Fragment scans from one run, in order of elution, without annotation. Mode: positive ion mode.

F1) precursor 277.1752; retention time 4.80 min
107.0867=8.2
113.0917=10.6
149.0144=7.2
159.1135=5.1
160.1158=7.3
163.0689=10.3
165.1227=7.9
166.0726=7.2
218.1164=10.9
236.0888=10.8
241.1932=5.5
249.1682=5.7
258.0598=4.5
259.1640=3.9
259.2144=8.5
277.1771=100.0

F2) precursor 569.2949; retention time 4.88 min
89.0595=17.1
99.0416=7.3
102.0692=11.4
117.0913=10.9
131.0714=7.7
133.0877=17.2
143.1079=8.4
167.1034=8.7
177.1167=16.9
195.1040=11.8
207.1065=7.6
219.1013=7.7
224.1026=8.5
233.1093=9.1
243.1748=8.1
253.1729=7.4
265.1410=18.0
283.1671=7.6
305.1444=10.5
309.7012=11.0
335.1826=8.1
381.1861=9.1
384.2135=10.3
395.1916=10.5
396.2092=7.8
409.2050=9.8
415.2288=8.7
421.2648=8.0
437.2443=8.1
534.3264=7.6
566.3660=9.5
567.1481=7.4
567.2684=10.9
567.3104=23.8
567.3577=11.6
569.2963=100.0

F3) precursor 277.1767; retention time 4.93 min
105.0750=24.0
109.1026=23.7
157.1000=21.0
175.0376=13.7
177.1652=27.1
179.0668=18.7
188.1540=20.2
221.1348=15.6
236.1070=24.8
243.1698=11.1
251.0974=22.1
259.1166=16.8
259.1669=14.9
273.1255=16.0
275.1616=20.2
275.2529=22.9
277.1777=100.0

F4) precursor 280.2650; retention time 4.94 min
95.0841=100.0
107.0837=59.0
109.1002=80.7
121.1000=51.8
125.0925=62.6
135.0817=63.8
248.2235=59.0
250.2475=69.9
258.0778=60.2
261.1378=15.7
261.1750=43.4
263.1212=71.1
278.2501=57.8

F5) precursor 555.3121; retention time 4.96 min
81.0749=7.0
139.0760=9.7
146.1081=9.2
163.1128=7.4
185.1082=7.8
187.1038=14.0
189.1153=9.1
191.1515=8.9
215.1821=9.5
218.1578=9.8
227.1317=7.3
227.1538=8.0
233.1639=6.7
237.1472=6.9
245.1381=10.5
249.1732=7.3
265.1777=7.3
294.1294=7.5
316.2796=7.8
331.1010=6.7
336.1906=7.6
347.2381=11.1
351.2715=7.1
363.2244=7.1
376.1736=6.6
395.2046=9.2
420.2380=12.4
455.2472=7.8
463.2700=6.6
487.3425=6.9
502.3703=7.4
511.3439=7.0
537.3245=20.1
539.3628=15.9
553.2726=15.3
555.3165=100.0

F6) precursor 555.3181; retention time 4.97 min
99.0781=11.7
151.1135=10.5
159.1148=9.0
177.1212=10.5
178.1126=9.4
187.0895=12.4
191.1475=9.4
197.0778=9.0
198.1344=9.5
207.0995=9.4
223.1114=9.2
227.1248=24.1
227.1599=10.4
228.1316=10.4
229.2742=9.9
232.2115=9.5
245.1378=27.2
278.1906=12.0
285.1572=10.0
295.2269=9.0
311.2240=9.2
312.1136=9.5
367.2107=10.2
395.2107=10.4
397.1739=9.2
477.2129=11.9
479.2654=10.0
503.3846=10.0
505.3436=12.9
522.3487=9.9
537.3306=11.9
549.2758=10.2
552.3277=12.0
552.3571=9.7
553.3053=15.7
555.3136=100.0

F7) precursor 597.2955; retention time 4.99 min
126.0940=5.8
127.0742=6.2
129.1052=6.3
133.0837=16.2
135.0773=5.4
153.0504=6.8
171.1416=5.3
175.1011=5.1
177.0901=5.6
177.1113=11.7
185.1286=5.8
200.1061=9.2
211.1000=9.0
239.1683=6.1
250.1583=8.2
267.1630=11.3
293.1661=7.2
316.2837=5.2
335.1750=5.4
351.2034=5.4
354.0804=6.8
371.2032=7.2
397.2435=5.8
409.1838=13.5
410.1933=12.6
423.1952=6.8
425.2455=5.8
435.2501=6.4
437.2186=6.9
474.3196=5.2
561.3156=5.2
594.3370=12.3
595.2992=12.8
595.3387=28.5
595.3956=5.4
597.2889=100.0

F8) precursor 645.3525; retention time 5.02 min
95.0812=31.2
133.0872=63.3
175.0998=36.3
177.1133=38.3
178.1286=27.9
213.1131=65.0
227.1240=72.9
228.1306=28.3
241.0522=30.0
244.1489=43.8
245.1343=55.4
251.2044=27.1
265.1443=83.7
309.1870=42.9
319.1877=39.6
361.1957=33.7
371.2430=27.5
387.2357=32.1
387.2488=31.2
401.2061=64.6
402.2148=42.5
421.2083=37.9
426.2232=30.0
439.2287=61.2
457.2523=38.7
487.2524=40.4
502.7911=30.8
575.3502=39.2
591.3119=61.2
609.3242=100.0
609.4252=31.7
610.3304=43.3
627.3305=38.7
643.2484=28.3
643.3425=32.5
643.4141=38.7

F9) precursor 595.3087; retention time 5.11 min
89.0604=7.2
125.0932=6.4
139.1085=6.4
151.1123=6.7
154.1007=6.6
165.0858=6.5
167.0338=5.8
167.1080=7.3
177.1135=14.1
178.1361=7.5
183.0916=7.1
191.1048=6.5
205.1283=6.6
209.0766=6.9
217.1380=5.8
221.1362=11.6
223.1400=6.8
230.2566=7.5
251.1624=12.7
252.1348=5.9
265.1557=6.1
267.1277=6.9
281.1808=6.0
299.1175=6.7
319.1270=7.6
328.1930=6.9
369.1329=7.9
436.7148=7.1
454.2423=7.4
464.2673=7.2
505.2725=6.8
545.3881=5.9
557.3141=6.7
593.3214=17.1
593.3555=8.7
595.3122=100.0

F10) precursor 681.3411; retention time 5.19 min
101.0224=4.4
113.0579=5.2
133.0891=4.7
134.0942=4.4
139.1086=5.8
166.0856=4.0
177.1071=6.2
181.1194=6.4
184.0967=4.6
228.1263=9.2
238.1073=5.2
241.1494=4.2
246.1180=4.0
249.1053=4.5
263.1525=5.5
267.0835=4.8
277.2191=4.3
283.1544=5.0
294.1437=4.4
305.0672=4.6
313.0949=4.3
355.2137=4.1
395.0396=5.5
401.0150=5.2
435.2276=6.0
437.2166=6.8
455.1447=4.9
489.2453=4.3
493.2334=8.9
512.2291=5.3
527.3356=4.1
661.4233=4.7
678.3623=4.4
679.3488=16.4
679.4185=9.6
681.3404=100.0

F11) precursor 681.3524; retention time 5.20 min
119.0923=8.5
124.0915=9.5
163.1097=9.3
164.1178=9.2
184.0726=21.9
189.1247=8.7
191.1016=8.5
211.0972=9.3
234.0957=9.0
235.1258=8.8
246.1457=9.5
251.0137=9.0
307.1425=9.2
313.1634=8.8
317.1833=8.8
325.1811=8.8
325.6710=8.5
332.1796=8.7
343.1222=11.3
349.1490=9.2
361.2086=10.5
367.2392=9.5
377.1814=9.5
391.2010=11.6
393.2240=11.8
413.1841=8.5
425.2053=11.9
437.2090=10.5
493.2505=9.0
494.2308=10.3
507.2949=15.9
637.0263=10.6
678.4412=11.6
679.3318=28.0
679.4114=19.3
681.3451=100.0

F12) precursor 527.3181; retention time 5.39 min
109.1034=21.1
125.0982=43.0
131.0803=22.3
133.0877=26.1
155.1101=24.9
189.1150=48.7
190.1130=24.5
191.0979=22.7
193.0856=25.3
195.0997=21.5
199.1333=34.7
209.0457=27.6
227.1345=35.1
229.1670=21.1
235.1396=21.5
245.1490=21.5
251.1593=24.5
271.2002=25.3
293.2102=21.5
323.2325=25.3
334.2543=24.5
339.2189=47.6
351.2614=29.8
355.2162=100.0
359.2015=24.2
369.2254=73.3
369.2760=33.2
381.2216=21.9
385.2168=51.0
388.2312=31.3
471.3350=22.3
473.3662=39.3
489.3544=29.8
491.3096=25.3
509.3002=34.4
525.3256=42.3

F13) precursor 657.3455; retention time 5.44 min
120.0902=8.2
123.0784=8.9
125.1014=9.8
153.0952=12.2
168.1089=8.3
171.1018=21.6
175.1357=8.3
189.1194=7.8
197.0941=7.2
205.0782=8.0
211.1297=9.4
215.1056=10.8
227.1252=100.0
228.1346=16.2
237.1324=7.8
241.1147=9.5
249.1477=7.4
253.1371=9.0
283.1588=10.9
319.1974=7.2
369.2031=11.1
397.2240=42.6
398.2153=9.2
411.1674=9.5
415.2318=54.8
416.2487=23.4
451.2278=30.0
469.2425=81.6
471.2410=11.2
487.2281=9.0
567.3453=8.4
621.3239=13.3
622.3329=10.8
639.3243=23.5
640.3419=11.6
655.3862=12.3

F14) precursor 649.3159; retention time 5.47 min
89.0566=5.9
131.0688=5.1
165.0913=5.3
169.1278=7.3
171.1075=6.0
181.1272=6.6
183.0997=5.5
209.1132=5.9
211.1306=5.2
223.0994=5.5
227.1233=6.9
233.1135=4.9
249.1115=10.6
262.1555=5.0
275.1949=4.9
303.0131=5.8
309.0311=5.0
315.0865=6.6
325.1643=7.6
338.1834=6.3
351.1845=5.0
360.1460=5.2
361.2376=5.1
401.1884=5.6
406.7454=6.5
411.2278=6.2
424.1995=5.6
433.2490=5.7
437.2417=5.6
451.1935=5.0
461.1863=5.9
461.2219=11.3
487.2661=5.4
629.3795=6.8
647.3859=14.7
649.3199=100.0

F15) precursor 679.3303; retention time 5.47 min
97.0982=31.4
119.0870=43.4
145.1002=26.3
146.1041=39.4
171.0984=36.6
177.1170=26.9
209.1085=31.4
209.1564=26.3
213.0483=32.6
227.1286=100.0
232.1026=28.0
253.1401=48.6
271.1703=26.9
278.2144=38.9
291.2002=46.3
301.2065=33.7
331.2109=40.0
333.1424=26.3
369.2710=30.3
417.2225=39.4
419.2740=26.3
421.2450=29.7
439.2191=30.3
448.2816=35.4
471.2410=26.9
491.2142=43.4
495.2621=26.9
517.2399=48.0
521.3547=27.4
558.2800=30.3
603.3382=30.3
614.3981=30.3
649.3802=32.6
663.3481=46.3
677.3806=44.6
677.4670=38.3

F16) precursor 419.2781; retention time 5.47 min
149.0919=8.0
151.1109=6.9
163.1058=6.1
186.0620=7.9
189.1072=5.7
209.1197=4.4
217.1898=5.9
227.1313=6.9
229.1426=3.5
249.1542=6.8
255.0937=5.2
268.1843=5.0
277.2220=5.4
279.1514=7.9
289.2187=7.9
293.1286=3.2
298.1213=6.6
316.2568=7.9
319.0998=4.6
333.2180=4.4
343.2449=4.1
345.1778=5.4
351.9190=1.9
360.1348=5.5
363.1715=3.2
373.2102=6.2
377.2629=7.2
383.2195=6.8
385.1764=3.0
386.0529=3.9
405.0448=3.5
417.2643=11.9
419.2746=100.0

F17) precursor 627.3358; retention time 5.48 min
107.0889=59.2
113.0925=24.5
133.0864=51.6
163.0263=24.9
175.0931=25.3
177.0906=50.2
191.1029=23.8
199.1094=28.9
211.1395=31.8
213.1140=67.5
214.1149=34.3
227.1301=100.0
228.1337=39.0
233.0618=26.3
241.1400=29.2
253.0802=25.3
265.1427=48.7
323.1835=25.6
342.2686=24.2
379.2074=28.5
381.2237=27.8
382.2327=33.9
383.2127=60.6
384.2142=62.8
397.2159=43.0
401.2191=52.0
402.2068=28.9
433.2146=26.7
435.2378=24.2
439.2307=85.5
453.2625=31.1
594.3275=27.1
607.3531=31.8
609.3284=60.6
610.3275=75.1
625.3174=47.7

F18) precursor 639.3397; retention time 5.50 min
117.0921=7.3
133.0830=6.2
163.1111=9.4
181.1202=6.1
183.0991=7.4
195.1397=9.1
202.1673=5.9
238.1164=5.8
241.1676=9.3
245.1413=5.8
261.1544=6.6
265.0711=8.0
277.1041=8.5
281.1423=7.5
291.1477=5.9
315.1067=5.8
317.0963=8.9
327.2103=10.9
335.1811=6.8
380.2030=9.4
381.2340=7.0
382.7285=6.1
393.2587=7.3
398.2395=6.4
405.2665=6.2
437.2214=8.4
451.2344=6.7
478.2919=6.7
547.3300=5.9
588.3820=8.2
607.3413=6.4
619.3769=11.3
636.3373=8.7
637.3405=13.9
637.3928=17.8
639.3376=100.0

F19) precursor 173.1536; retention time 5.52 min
156.1013=10.2
173.1526=100.0

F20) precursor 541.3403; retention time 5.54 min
97.0987=29.7
107.0872=59.1
109.0999=25.0
119.0846=30.1
121.0992=44.6
137.0962=23.5
151.1075=25.7
155.0988=31.9
171.1003=30.8
175.1078=23.9
177.1096=30.4
189.1115=42.0
199.1301=23.9
227.1301=62.7
228.1311=39.5
229.1491=42.4
240.0648=23.2
255.1519=28.3
265.1517=27.2
268.2643=23.2
278.1847=30.4
319.2290=24.6
338.2041=24.3
353.2286=51.5
369.2248=67.0
381.2254=27.5
399.2347=87.7
400.2408=46.4
425.2311=25.4
507.3642=31.2
521.3426=38.4
523.3258=47.8
526.3026=26.8
539.2762=24.6
539.3461=31.5
541.3351=100.0

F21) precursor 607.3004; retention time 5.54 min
89.0589=35.0
163.1061=23.4
177.0900=23.4
185.1562=26.2
227.1679=33.2
232.1426=24.3
251.1966=27.1
261.1830=30.4
267.1529=58.0
293.1316=29.0
293.2118=30.4
298.0036=23.4
300.2765=24.8
360.6696=26.6
367.2238=34.1
397.2339=43.0
409.3104=35.5
417.2265=24.3
419.1803=27.6
421.2274=36.0
423.1902=26.2
429.2575=24.3
442.2184=29.0
447.2350=38.3
447.2716=24.3
455.2517=24.8
463.3013=24.3
465.2434=26.2
513.2657=24.8
551.3513=25.7
569.3253=31.3
590.2437=30.9
591.2960=23.8
591.3303=38.3
605.3248=87.4
605.4001=100.0

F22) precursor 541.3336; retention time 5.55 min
93.0675=12.7
95.0872=15.8
120.0933=13.3
125.0971=26.7
133.0825=12.5
143.1046=19.1
151.1143=20.1
162.1005=14.7
168.0655=13.0
171.1005=27.7
189.1082=18.9
193.1185=14.3
211.1494=23.4
220.9971=12.4
227.1268=76.6
253.1060=13.5
275.1942=23.2
293.2123=46.8
319.2180=22.7
321.9221=12.4
353.2301=39.2
355.2147=15.6
369.2276=85.6
370.2387=18.5
381.2277=15.8
383.2473=14.5
385.2284=14.5
399.2321=64.6
400.2428=30.5
507.3259=13.8
521.3477=19.8
523.3527=24.5
525.2933=13.7
526.3019=12.5
539.2987=35.7
541.3342=100.0

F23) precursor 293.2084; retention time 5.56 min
91.0537=5.1
119.0474=16.9
123.0797=16.7
152.1114=9.9
171.1120=16.9
183.1034=9.7
185.1194=11.3
185.1562=12.6
196.1271=12.1
207.1327=16.1
232.1824=15.6
253.1965=10.5
269.0450=12.4
275.1971=15.3
277.2155=10.5
278.2455=13.4
291.1935=17.5
293.2058=100.0

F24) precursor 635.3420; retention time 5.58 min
107.0872=4.5
123.0816=3.2
125.0993=4.3
131.0750=3.4
133.0845=3.5
163.0772=3.0
163.1082=3.3
167.0704=4.1
171.1002=3.1
177.1093=3.1
177.1263=3.5
179.0757=3.2
219.1024=5.1
226.1557=3.0
249.1100=12.4
251.1629=4.1
255.9383=3.1
297.1810=4.0
305.1750=3.6
324.2849=3.3
333.1829=3.1
351.2193=3.2
371.1765=3.8
385.2002=3.2
403.2298=5.3
409.2179=5.4
447.2329=4.5
475.2228=3.5
476.2326=5.6
478.2736=3.2
519.2623=3.0
587.3666=3.1
589.3010=4.3
632.4081=4.0
633.3633=12.0
635.3386=100.0

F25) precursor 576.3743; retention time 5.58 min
97.0996=8.9
121.0975=11.1
123.1146=9.2
125.0953=12.6
131.0520=10.2
133.0693=11.0
163.1237=8.7
164.1120=11.1
177.0883=9.2
189.1146=22.9
193.1201=17.3
194.1583=10.3
199.1341=13.4
210.1628=11.5
227.1254=34.5
229.1440=19.0
235.1286=11.9
261.1032=12.1
267.0742=16.1
277.1424=8.9
281.1997=16.6
369.2276=61.9
370.2268=18.2
371.2514=12.3
372.2418=23.2
381.2748=9.5
387.2414=31.3
399.2374=46.1
476.2998=10.8
501.3225=15.2
523.3542=14.0
541.3344=100.0
542.3476=30.8
543.3270=10.0
556.3296=9.8
574.4124=12.3

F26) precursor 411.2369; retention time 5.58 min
96.0909=9.4
123.1124=9.0
135.1154=11.9
141.9927=11.4
150.0219=8.3
152.1193=12.5
157.0960=8.1
159.0488=8.3
167.1034=11.7
187.0988=9.6
208.1325=12.3
230.0868=15.9
233.1849=9.0
237.1702=10.3
246.2215=6.5
265.0691=8.1
270.1956=13.2
281.1982=9.0
283.1523=10.1
293.1761=7.2
301.1460=5.1
344.1599=6.0
355.2134=10.3
367.1092=4.3
369.1913=8.3
371.1553=13.7
375.2541=12.3
376.2436=6.3
377.2292=8.7
377.2611=5.8
393.2549=6.0
396.2962=13.2
409.1720=6.3
409.2103=7.6
409.2551=7.2
411.2343=100.0

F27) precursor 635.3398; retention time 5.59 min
95.0871=5.3
100.0473=2.5
177.1111=2.6
179.1154=3.6
189.1210=2.8
207.1322=2.7
227.1257=4.9
229.0877=2.9
239.1514=3.4
249.1079=12.7
254.1404=2.7
263.0787=3.3
305.2224=3.3
307.1852=2.4
323.2381=2.4
370.2047=2.4
371.2255=3.4
387.2255=2.8
391.2720=2.8
409.2147=7.4
439.2473=3.4
441.2612=2.6
447.2318=8.0
449.2468=3.3
451.2341=2.6
475.2296=6.8
493.2763=2.4
517.3115=3.0
536.3037=3.0
581.4341=2.6
597.2827=3.1
603.3044=2.5
633.3600=3.9
633.3860=3.6
633.4183=3.3
635.3398=100.0

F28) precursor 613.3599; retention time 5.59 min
95.0483=7.4
97.1035=7.7
125.0985=13.0
127.0771=8.0
163.1141=21.8
171.1027=11.8
177.1103=13.3
203.1040=7.4
227.1267=100.0
245.1389=21.4
255.1458=7.0
283.1486=13.6
287.1248=7.6
301.0949=12.2
320.1563=7.4
327.1500=6.9
355.1720=7.2
367.2211=11.3
369.2326=28.4
370.2261=14.7
387.2343=9.0
388.2421=16.3
401.2103=7.3
425.2469=29.1
443.2384=7.3
445.2992=6.9
453.2453=28.2
455.2383=10.2
564.3347=7.6
566.3019=8.5
569.3269=9.1
595.3453=56.2
596.3534=19.5
610.3262=31.2
611.3275=14.2
611.3658=7.8

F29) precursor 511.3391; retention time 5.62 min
99.0360=5.8
105.0711=5.6
125.0951=5.9
127.1129=6.1
143.0686=8.6
159.1164=7.6
167.1417=7.3
178.1140=5.9
189.1111=9.4
199.1316=5.7
207.1385=5.6
209.1171=7.0
219.1141=5.9
221.1555=5.9
225.1109=5.8
233.1910=7.5
243.0515=5.6
254.2005=6.6
255.2056=6.6
267.1918=5.6
279.1104=7.7
285.1760=5.6
313.2106=5.8
349.1968=7.0
401.2346=5.9
458.3100=5.8
467.2747=10.9
468.2753=6.8
474.1447=5.7
475.3883=8.1
477.3240=8.6
478.2351=6.0
486.1960=7.6
493.3733=6.1
508.3213=5.7
511.3375=100.0

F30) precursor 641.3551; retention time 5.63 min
153.0901=12.4
157.0970=6.6
163.1157=6.6
169.0966=5.9
171.1050=10.4
181.1204=19.9
189.1142=8.6
193.1575=6.1
207.0991=6.3
209.1120=13.2
217.1088=6.7
227.1265=100.0
228.1292=27.1
233.0755=5.8
245.1355=10.9
258.2817=7.5
261.0395=9.8
279.1951=6.2
283.1206=5.9
287.1643=6.3
306.1801=6.1
372.2219=6.6
397.2194=60.7
398.2187=13.1
399.2379=12.8
415.2254=26.5
437.2475=7.4
451.2403=6.6
453.2472=64.9
454.2562=10.3
523.2930=6.0
563.3348=5.9
607.3476=10.8
623.3400=72.3
624.3456=14.4
639.3415=14.2

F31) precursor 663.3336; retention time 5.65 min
99.0427=1.8
133.0844=1.4
153.1307=1.5
177.1090=1.6
181.1241=1.4
194.1092=1.5
195.0938=1.5
209.1154=1.2
211.0923=3.2
212.1324=1.3
227.1303=4.4
228.1279=1.7
249.1087=16.1
250.1141=4.6
268.1190=1.2
273.1808=1.3
280.1713=1.4
307.1746=1.3
347.1499=1.8
357.2395=1.2
363.2190=1.7
369.1920=1.3
369.2269=1.5
437.2123=6.3
447.2144=1.5
451.2785=1.5
455.2222=1.3
474.2095=1.2
475.2374=6.3
523.3058=1.6
534.7695=1.3
622.3646=1.2
660.4176=2.0
661.3893=3.8
661.4885=1.5
663.3338=100.0

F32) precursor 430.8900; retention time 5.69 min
90.0691=20.2
91.0531=14.7
97.1007=19.4
98.9850=45.3
140.0769=13.6
167.1046=19.1
192.1091=15.4
208.9524=84.3
210.9480=24.6
212.9513=22.5
226.9622=12.6
227.1684=19.6
228.9697=21.7
244.1411=13.6
263.1989=17.3
265.2213=15.7
267.1743=20.9
269.1893=16.5
276.2077=15.4
279.1898=13.1
285.0634=16.2
287.0464=15.7
287.0699=13.6
294.1811=14.1
315.1545=15.2
317.2494=12.8
318.9177=68.8
320.9191=100.0
322.9135=20.4
323.9217=13.6
331.1500=18.1
371.2226=12.8
413.3209=24.9
417.1491=13.6
429.2600=18.1
430.8895=24.6

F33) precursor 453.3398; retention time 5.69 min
91.0530=55.8
95.0827=57.9
98.9836=87.4
129.0496=57.9
139.0763=100.0
149.1378=65.3
174.0936=83.1
181.0933=67.4
188.1212=73.7
188.1530=58.9
221.1366=51.6
227.0168=68.4
243.2140=67.4
249.1804=54.7
251.1810=76.8
261.1917=60.0
282.2854=70.5
287.1403=51.6
288.2075=68.4
291.0959=55.8
306.2035=69.5
309.1054=56.8
321.2180=56.8
329.2314=53.7
350.3001=52.6
351.1822=82.1
352.2382=67.4
408.2037=56.8
419.1866=57.9
422.2188=54.7
427.3572=60.0
434.2989=60.0
435.3263=76.8
436.3338=78.9
450.8731=69.5
451.2245=100.0

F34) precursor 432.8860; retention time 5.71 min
98.9857=100.0
157.1068=21.1
159.1187=16.1
181.1219=14.3
208.9519=21.4
210.9527=51.6
213.1269=15.5
215.1455=18.0
223.1613=16.8
227.1733=18.6
228.1356=25.5
229.1488=23.9
241.1593=13.7
251.1267=23.3
256.1344=16.5
260.1432=23.3
273.1915=13.7
287.1841=18.9
317.1845=19.3
318.9255=20.5
320.9144=56.5
332.2025=15.2
333.2125=17.1
367.1441=64.0
368.1457=28.3
369.1357=14.0
385.1682=23.0
386.1643=21.4
391.1594=14.3
405.1779=24.5
412.2013=14.0
413.2564=20.5
430.2910=15.5
430.8924=27.3
431.2717=28.0
432.8905=16.8

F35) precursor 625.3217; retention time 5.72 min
89.0610=4.3
101.0597=4.8
133.0828=6.4
143.1032=4.2
168.0021=4.0
171.1170=3.8
177.1083=6.8
183.9469=4.3
204.9721=3.9
227.1202=8.2
228.1322=3.7
229.9249=3.8
268.9406=3.1
269.9367=4.1
289.9428=3.7
354.9477=3.0
371.2245=3.8
385.2088=4.3
415.2322=3.2
415.9759=3.9
437.2409=6.6
438.2813=3.1
439.2656=5.4
455.9817=4.1
475.9919=5.5
509.3188=3.4
541.0078=6.9
609.3552=3.3
611.2238=3.2
622.0288=100.0
623.0350=49.8
623.3374=16.3
623.3848=4.0
623.4144=5.1
625.3204=62.4

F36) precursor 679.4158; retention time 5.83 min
95.0907=3.2
178.1549=2.9
185.1365=3.2
187.1115=3.5
205.1242=2.8
215.1762=3.7
227.1310=4.0
227.1982=4.2
229.1499=2.8
240.1979=3.0
264.1299=3.8
265.1616=3.5
277.2158=2.8
279.1932=3.6
284.2047=2.8
296.2808=3.4
309.1226=3.1
348.1877=2.8
366.2506=3.7
367.2209=2.9
377.1925=3.1
385.2184=3.9
453.2418=4.9
469.2516=4.5
477.3028=5.2
491.3151=16.5
493.2753=2.8
499.3592=4.2
508.2881=2.8
607.4663=3.2
635.3782=2.9
641.4069=2.8
663.3578=3.1
663.4216=2.8
677.3556=12.3
679.4166=100.0

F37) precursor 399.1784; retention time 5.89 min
296.2937=100.0
297.2968=21.0
298.2993=3.4
399.1808=6.5

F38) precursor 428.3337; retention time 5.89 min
99.0426=21.5
123.0698=18.2
133.1040=14.2
155.0101=25.9
157.0810=17.2
157.0940=15.3
157.1218=13.1
163.1060=12.0
171.1152=22.6
175.0046=9.5
189.1611=22.3
200.1726=13.9
210.1381=24.8
221.1550=13.5
229.1421=19.3
237.1443=19.0
239.1577=18.6
243.1593=14.2
245.0106=15.7
246.1320=21.9
251.2026=10.2
287.1823=16.1
292.1158=17.9
307.2667=23.4
308.2670=19.7
348.1957=12.4
349.2587=15.7
352.2125=21.5
353.2718=15.7
392.2158=8.8
392.3350=17.9
411.1673=7.7
411.2573=17.5
411.3853=14.6
426.3188=18.2
428.3350=100.0

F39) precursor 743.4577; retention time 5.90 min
171.1029=12.7
189.1121=23.2
211.1348=9.3
227.1274=100.0
228.1315=8.5
231.1725=10.3
259.1484=9.9
267.1614=10.4
293.2114=13.9
294.2128=9.5
297.2538=11.4
345.2034=14.8
381.2234=10.9
397.2226=9.9
399.2339=30.3
400.2415=11.4
415.2316=48.0
416.2342=23.3
419.2375=8.3
430.2568=8.3
437.2636=13.0
455.2685=12.7
493.2734=8.5
503.3339=11.0
519.3352=13.9
537.3375=8.5
569.3225=20.5
570.3253=8.3
607.3502=8.7
665.3782=8.7
707.4279=28.0
708.4490=23.2
723.4795=8.5
725.4334=11.9
726.4398=11.8
741.3984=12.8

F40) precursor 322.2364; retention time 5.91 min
95.0499=21.8
134.1018=27.7
147.1204=27.7
151.1477=25.0
153.1324=21.4
206.1313=25.5
206.1552=20.0
235.1331=25.0
264.2377=17.7
290.7000=20.9
305.2838=16.4
307.2100=17.7
322.2403=100.0

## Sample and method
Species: Homo sapiens
Instrument: maXis
Preparation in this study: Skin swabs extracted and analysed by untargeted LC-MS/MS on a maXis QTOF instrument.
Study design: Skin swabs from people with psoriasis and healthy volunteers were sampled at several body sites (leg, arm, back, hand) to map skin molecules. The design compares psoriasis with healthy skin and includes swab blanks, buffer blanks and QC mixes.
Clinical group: healthy
Material: skin swab
Title: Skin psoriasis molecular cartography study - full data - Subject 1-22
